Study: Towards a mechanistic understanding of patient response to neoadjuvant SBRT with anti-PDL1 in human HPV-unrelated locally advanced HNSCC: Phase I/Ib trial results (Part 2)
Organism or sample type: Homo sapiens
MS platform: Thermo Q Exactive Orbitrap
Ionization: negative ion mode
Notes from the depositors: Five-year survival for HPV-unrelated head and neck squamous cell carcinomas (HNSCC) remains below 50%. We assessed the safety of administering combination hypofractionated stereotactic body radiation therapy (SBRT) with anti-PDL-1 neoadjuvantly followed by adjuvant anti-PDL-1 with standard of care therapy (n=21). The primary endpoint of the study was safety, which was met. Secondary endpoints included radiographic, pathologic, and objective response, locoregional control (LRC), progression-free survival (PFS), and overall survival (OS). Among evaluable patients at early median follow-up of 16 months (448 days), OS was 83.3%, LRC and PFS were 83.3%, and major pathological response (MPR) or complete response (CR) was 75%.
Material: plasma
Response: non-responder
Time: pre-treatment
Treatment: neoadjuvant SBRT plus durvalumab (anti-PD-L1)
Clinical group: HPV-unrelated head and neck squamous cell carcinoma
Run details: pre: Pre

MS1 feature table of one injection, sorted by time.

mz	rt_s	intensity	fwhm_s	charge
154.086	3	4.2e3	6	-
129.988	4	4.7e3	3	-
118.925	4	2.8e4	19	-
131.035	4	1.5e4	3	-
218.949	4	4.7e3	5	-
127.995	4	4.3e3	5	-
106.927	4	4.0e3	4	-
227.830	4	3.6e3	3	-
115.002	5	6.7e3	5	-
162.019	5	4.0e3	6	-
161.099	5	3.7e3	6	-
102.063	5	4.6e3	7	-
134.023	5	3.5e3	4	-
102.026	5	3.1e3	4	-
139.075	6	5.0e3	5	-
133.998	6	4.9e3	4	-
154.013	6	4.5e3	6	-
168.077	7	4.3e3	8	-
137.071	7	4.5e3	5	-
68.995	8	3.4e3	3	-
157.024	9	4.5e3	3	-
155.960	9	5.4e3	6	-
126.934	9	4.4e3	4	-
217.002	10	1.8e5	26	1
118.965	10	7.6e4	7	-
164.926	10	5.1e4	25	-
136.931	10	2.5e4	26	-
178.942	10	2.2e4	7	-
242.943	10	2.1e4	24	-
256.959	10	1.6e4	26	-
178.948	10	1.5e4	24	-
224.938	10	1.4e4	8	-
166.923	10	1.3e4	7	-
214.948	10	1.3e4	26	-
218.982	10	1.3e4	4	-
138.928	10	8.2e3	26	-
270.975	10	7.4e3	10	-
228.964	10	7.0e3	9	-
261.942	10	6.6e3	10	-
318.929	10	6.2e3	3	-
180.939	10	5.7e3	8	-
144.065	10	5.5e3	9	-
204.966	10	5.0e3	9	-
164.082	10	4.6e3	10	-
197.807	11	2.8e4	8	-
195.810	11	2.6e4	8	-
160.953	11	2.0e4	23	-
190.928	11	1.5e4	9	-
131.035	11	1.3e4	12	-
204.943	11	1.2e4	23	-
218.959	11	1.1e4	16	-
257.819	11	7.1e3	6	-
134.046	11	6.4e3	11	-
139.075	11	5.7e3	5	-
240.910	11	5.6e3	5	-
207.967	12	6.5e3	12	-
83.012	12	5.1e3	17	-
172.105	12	4.3e3	3	-
199.804	12	1.6e4	4	-
232.975	12	1.4e4	8	-
76.011	12	5.7e3	6	-
118.028	12	5.1e3	3	-
235.962	12	4.9e3	6	-
153.867	12	4.5e3	5	-
128.003	13	5.0e3	13	-
167.056	13	5.9e3	23	-
137.071	13	4.5e3	5	-
102.063	14	5.0e3	5	-
148.039	14	4.6e3	4	-
156.056	14	4.5e3	3	-
166.025	14	3.4e3	2	-
122.032	15	1.5e4	32	-
158.046	15	5.2e3	5	-
162.055	15	4.5e3	9	-
146.937	15	1.3e4	23	-
306.960	15	4.4e3	4	-
152.034	15	4.3e3	4	-
106.003	15	4.0e3	2	-
197.903	15	3.6e3	3	-
146.965	16	5.7e3	10	-
147.055	16	4.6e3	12	-
221.946	16	3.8e3	5	-
130.094	17	5.3e3	16	-
96.976	17	5.2e3	6	-
138.889	17	5.2e3	13	-
147.963	17	4.6e3	2	-
154.086	17	4.4e3	4	-
174.066	17	4.1e3	6	-
115.002	17	6.8e3	12	-
151.014	17	4.5e3	7	-
108.936	17	4.3e3	5	-
391.021	17	4.2e3	6	-
118.028	17	3.9e3	6	-
100.014	18	6.4e3	12	-
166.025	18	4.9e3	5	-
196.905	18	4.2e3	4	-
143.035	18	4.0e3	3	-
131.035	19	1.4e4	4	-
177.041	19	6.0e3	9	-
133.998	19	5.7e3	3	-
121.014	20	5.2e3	11	-
162.019	20	4.5e3	4	-
131.035	20	1.3e4	4	-
102.987	20	1.1e4	13	-
142.061	20	4.9e3	5	-
226.965	20	4.9e3	15	-
96.031	20	4.8e3	6	-
131.983	20	4.5e3	3	-
201.025	21	4.2e4	20	-
189.006	21	9.9e3	22	-
222.976	21	6.4e3	16	-
162.954	21	4.2e3	4	-
96.976	22	4.8e3	6	-
106.003	22	4.9e3	14	-
158.977	23	1.1e5	20	-
187.009	23	7.7e4	23	-
146.996	23	5.3e3	20	-
138.055	23	3.6e3	5	-
144.998	23	2.6e4	19	-
206.979	23	7.5e3	27	-
257.925	23	7.3e3	20	-
151.951	23	5.8e3	17	-
202.025	23	5.5e3	7	-
167.070	23	5.1e3	4	-
196.905	23	5.0e3	3	-
76.011	23	4.7e3	11	-
93.946	23	4.5e3	4	-
129.988	23	3.8e3	4	-
101.974	24	7.2e3	15	-
190.975	24	6.5e3	17	-
172.993	24	1.2e5	23	-
130.982	24	3.9e4	20	-
221.957	24	3.8e4	20	-
207.941	24	3.4e4	14	-
162.967	24	1.8e4	7	-
159.978	24	1.7e4	19	-
148.918	24	1.5e4	13	-
192.964	24	1.2e4	26	-
148.948	24	1.0e4	19	-
121.941	24	8.0e3	21	-
165.931	24	6.8e3	15	-
180.939	24	6.7e3	16	-
155.960	24	6.5e3	16	-
228.964	24	6.5e3	17	-
270.975	24	6.1e3	15	-
203.022	24	5.9e3	17	-
156.920	24	5.7e3	6	-
130.058	24	5.2e3	13	-
108.936	24	5.1e3	9	-
200.880	24	4.7e3	18	-
130.094	24	4.6e3	6	-
120.923	24	4.1e3	4	-
172.105	24	4.0e3	7	-
159.040	25	6.2e3	8	-
147.963	25	5.5e3	12	-
176.959	25	8.6e3	25	-
119.961	25	5.9e3	16	-
106.016	25	5.3e3	12	-
176.969	26	7.6e3	17	-
151.039	26	7.3e3	13	-
318.929	26	5.7e3	13	-
188.009	27	7.8e3	18	-
150.953	27	5.6e3	16	-
177.077	27	4.7e3	6	-
171.040	27	4.6e3	5	-
111.038	27	4.5e3	5	-
162.055	27	4.4e3	10	-
153.922	27	4.3e3	6	-
162.967	27	1.7e4	6	-
208.960	27	1.5e4	19	-
243.909	27	1.5e4	17	-
131.035	27	1.3e4	9	-
147.920	27	9.8e3	18	-
102.932	27	6.0e3	13	-
151.014	27	5.5e3	7	-
261.914	27	5.4e3	7	-
154.946	27	5.0e3	7	-
134.071	27	4.2e3	6	-
118.028	27	4.2e3	5	-
235.962	28	5.0e3	9	-
135.956	28	5.0e3	13	-
191.946	28	6.5e3	18	-
275.929	28	4.5e3	7	-
112.026	28	4.5e3	4	-
177.967	29	5.6e4	20	-
236.971	29	2.1e4	19	-
90.922	29	6.9e3	19	-
204.966	29	6.0e3	9	-
207.967	29	5.4e3	8	-
203.092	29	5.3e3	6	-
276.919	29	5.3e3	8	-
130.086	29	4.7e3	5	-
139.907	29	4.6e3	3	-
137.071	29	4.2e3	12	-
100.014	29	4.0e3	4	-
391.021	29	4.0e3	5	-
75.027	29	6.2e3	29	-
115.002	29	5.5e3	6	-
128.009	29	5.4e3	5	-
132.943	30	5.6e3	3	-
